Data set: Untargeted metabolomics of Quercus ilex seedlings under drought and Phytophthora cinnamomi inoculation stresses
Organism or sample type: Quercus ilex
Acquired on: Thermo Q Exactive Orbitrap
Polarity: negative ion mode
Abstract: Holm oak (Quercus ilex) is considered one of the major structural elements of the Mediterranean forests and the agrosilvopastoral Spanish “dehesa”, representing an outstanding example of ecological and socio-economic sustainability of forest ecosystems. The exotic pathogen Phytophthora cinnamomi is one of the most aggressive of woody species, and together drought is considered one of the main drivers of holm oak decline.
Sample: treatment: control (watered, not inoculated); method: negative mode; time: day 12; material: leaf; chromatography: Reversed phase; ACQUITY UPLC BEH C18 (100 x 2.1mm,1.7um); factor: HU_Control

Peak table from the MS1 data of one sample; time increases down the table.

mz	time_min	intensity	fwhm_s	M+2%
507.2077	6.98	5.3e6	3	-
519.2438	6.98	3.3e6	3	-
593.1295	6.98	2.6e6	3	9
575.1954	6.98	1.9e6	3	-
1001.6413	6.98	1.3e6	3	21
461.2027	6.98	1.0e6	4	-
567.2441	6.99	5.1e6	3	-
939.6414	6.99	3.0e6	3	-
547.1796	6.99	1.2e6	3	-
619.1794	6.99	9.7e5	3	-
166.9935	7.00	5.8e6	143	-
635.1950	7.00	4.8e6	3	-
154.9734	7.00	4.1e6	54	-
445.2075	7.00	3.1e6	3	-
589.1895	7.00	1.4e6	3	-
424.2995	7.00	1.3e6	8	-
567.1725	7.00	2.8e6	4	-
507.1865	7.00	2.5e6	3	-
637.3412	7.00	1.6e6	3	-
581.2597	7.00	8.4e5	3	-
569.3536	7.01	3.2e6	3	6
513.1967	7.01	3.0e6	3	-
545.2215	7.01	1.6e6	3	-
809.3016	7.01	1.6e6	3	-
511.2389	7.01	1.3e6	3	-
627.1900	7.01	1.3e6	3	-
579.2266	7.01	8.8e5	3	-
433.2075	7.01	1.7e6	4	-
653.1511	7.02	9.7e5	3	-
629.2811	7.02	8.3e5	3	-
113.9887	7.03	8.0e6	3	-
495.2082	7.03	9.9e5	3	-
637.2472	7.03	2.3e6	3	-
435.2236	7.03	9.8e5	3	-
130.9440	7.04	5.7e6	4	-
531.1137	7.04	3.3e6	3	7
495.1502	7.04	1.3e6	3	-
605.1845	7.05	4.2e6	3	-
110.9757	7.05	3.6e6	24	-
487.2180	7.05	1.0e6	5	-
537.1972	7.05	4.5e6	3	-
463.2183	7.05	3.1e6	3	-
223.1337	7.05	1.1e6	3	-
113.5549	7.05	9.1e5	2	-
527.1686	7.05	8.9e5	3	-
549.1583	7.06	3.1e6	3	-
475.2181	7.06	1.6e6	7	-
531.2053	7.06	1.4e6	3	-
559.1787	7.06	9.9e5	4	-
623.1402	7.06	3.6e6	3	9
587.1951	7.06	2.9e6	5	-
737.1329	7.06	9.4e5	3	-
491.2131	7.07	4.8e6	3	-
445.2440	7.07	4.1e6	3	-
583.1660	7.07	3.7e6	3	-
441.1914	7.07	2.5e6	4	-
497.1662	7.07	2.4e6	3	-
513.2317	7.07	2.2e6	3	-
273.0767	7.07	1.7e6	3	-
705.2759	7.07	1.6e6	3	12
553.2283	7.07	1.5e6	3	-
215.0096	7.08	5.0e6	25	-
559.2001	7.08	1.5e6	3	-
545.1847	7.09	2.8e6	3	-
643.1661	7.09	2.6e6	3	9
529.1684	7.09	9.1e5	3	-
112.9817	7.09	3.2e6	7	-
593.1295	7.09	2.0e6	3	9
589.2496	7.09	1.2e6	3	-
507.1864	7.09	1.2e6	3	-
603.2653	7.09	9.2e5	3	-
243.1599	7.10	1.7e6	3	-
112.4190	7.10	8.4e5	7	-
130.9440	7.10	7.0e6	4	-
236.0960	7.10	1.3e6	3	-
463.2546	7.11	1.1e6	4	-
517.2285	7.11	1.1e6	6	-
521.2020	7.11	1.1e6	3	42
477.2338	7.12	5.6e6	4	4
613.2859	7.12	2.1e6	3	-
455.2131	7.12	1.0e6	3	-
619.2600	7.12	2.9e6	4	10
579.2052	7.12	2.2e6	4	-
465.2124	7.12	1.7e6	3	-
479.1912	7.12	9.9e5	3	-
581.1871	7.13	1.8e6	3	-
573.2182	7.14	5.0e6	3	-
567.3380	7.14	3.8e6	3	-
611.1949	7.14	3.3e6	3	-
481.2287	7.14	2.8e6	4	-
635.3255	7.14	1.6e6	4	-
549.2159	7.14	1.4e6	4	-
641.2048	7.14	1.1e6	3	-
809.3017	7.14	1.5e6	3	13
523.2388	7.15	4.9e6	3	5
537.2181	7.15	2.1e6	3	-
113.9887	7.15	7.9e6	1	-
507.2074	7.15	6.8e6	3	13
575.1945	7.15	2.8e6	3	-
201.1131	7.15	1.2e6	3	-
529.2647	7.15	1.1e6	4	-
419.2283	7.15	1.0e6	3	-
501.2339	7.15	9.5e5	3	-
591.2266	7.15	8.8e5	3	-
463.2183	7.16	2.7e6	3	-
627.2651	7.16	1.8e6	4	-
497.2024	7.16	1.1e6	3	-
112.9817	7.16	3.2e6	8	-
445.1689	7.16	1.2e6	3	-
377.1812	7.17	3.5e6	5	-
589.2496	7.17	7.2e6	6	-
657.2373	7.17	2.3e6	6	8
519.2076	7.18	1.9e6	4	-
373.1499	7.18	3.3e6	3	-
535.2021	7.19	2.0e6	3	-
113.5561	7.19	9.4e5	8	-
112.4205	7.19	8.6e5	3	-
441.1374	7.19	1.9e6	3	-
643.1660	7.19	1.7e6	3	10
601.2282	7.19	1.2e6	3	-
223.1336	7.19	9.9e5	2	-
537.1608	7.19	9.1e5	5	-
545.2223	7.20	5.3e6	3	6
112.9820	7.20	3.1e6	6	-
495.2449	7.20	1.4e6	2	-
575.2328	7.20	1.2e6	3	-
112.4190	7.20	9.2e5	3	-
543.1844	7.20	8.9e5	8	-
481.2077	7.20	8.4e5	4	-
559.2001	7.20	3.4e6	5	-
525.2333	7.20	2.9e6	3	-
613.2105	7.20	1.1e6	3	103
499.1819	7.21	4.0e6	3	7
521.2233	7.21	1.5e6	3	-
611.2702	7.21	1.4e6	3	-
531.1137	7.21	1.1e6	6	-
743.1800	7.21	9.8e5	3	-
443.2282	7.21	8.8e5	3	-
555.1841	7.21	8.8e5	3	-
505.1715	7.22	1.3e6	3	-
533.2597	7.22	9.4e5	3	-
441.1914	7.22	2.6e6	3	-
487.1972	7.22	1.1e6	3	-
407.3010	7.23	2.8e6	3	-
537.2337	7.23	1.6e6	3	-
747.2865	7.23	9.6e5	3	-
635.3255	7.24	1.4e6	3	-
595.2390	7.24	1.2e6	3	-
567.2439	7.24	1.1e6	3	-
483.2004	7.24	1.1e6	3	-
549.2336	7.24	9.9e5	3	-
501.2339	7.24	9.3e5	5	-
579.1743	7.24	9.1e5	3	-
593.1295	7.25	4.4e6	3	7
112.9816	7.25	2.8e6	3	-
523.2181	7.25	2.6e6	6	-
545.1998	7.25	1.8e6	3	-
565.2493	7.25	1.0e6	3	-
521.2023	7.25	6.1e6	3	-
553.2285	7.25	1.5e6	4	-
599.2332	7.25	1.2e6	3	-
509.2003	7.25	1.1e6	3	-
441.2125	7.25	8.2e5	3	-
112.9817	7.26	3.0e6	3	-
451.1970	7.26	1.2e6	3	-
549.2547	7.26	9.8e5	3	-
110.9757	7.26	3.7e6	8	-
491.2835	7.26	3.3e6	4	5
445.2439	7.27	3.7e6	3	-
423.2961	7.27	3.1e6	3	-
520.9093	7.27	2.7e6	17	-
389.1813	7.27	1.8e6	3	-
513.2321	7.27	1.4e6	7	-
415.1969	7.27	1.1e6	3	-
481.2073	7.27	8.3e5	3	-
112.9815	7.27	3.0e6	6	-
384.9348	7.28	7.5e6	18	-
164.9568	7.28	6.5e6	31	-
232.9442	7.28	1.7e6	31	-
197.9630	7.28	9.2e5	31	-
130.9440	7.28	7.2e6	6	-
112.9821	7.28	2.8e6	3	-
371.0743	7.28	1.5e6	3	-
257.0817	7.28	1.4e6	3	-
266.9187	7.28	1.0e6	8	-
254.9262	7.28	1.0e6	19	-
515.2125	7.29	3.1e6	3	-
623.1404	7.29	1.1e6	3	-
583.1998	7.29	9.3e5	3	-
373.1499	7.29	1.7e6	3	-
725.2867	7.29	9.7e5	3	-
561.2911	7.30	2.6e6	3	-
629.1868	7.31	3.0e6	5	-
663.2625	7.31	2.3e6	3	-
969.4176	7.31	5.0e6	3	17
524.1978	7.31	3.5e6	3	-
579.1378	7.31	3.5e6	3	10
643.1825	7.31	3.4e6	4	-
339.0925	7.31	1.6e6	3	-
501.8538	7.31	1.6e6	2	-
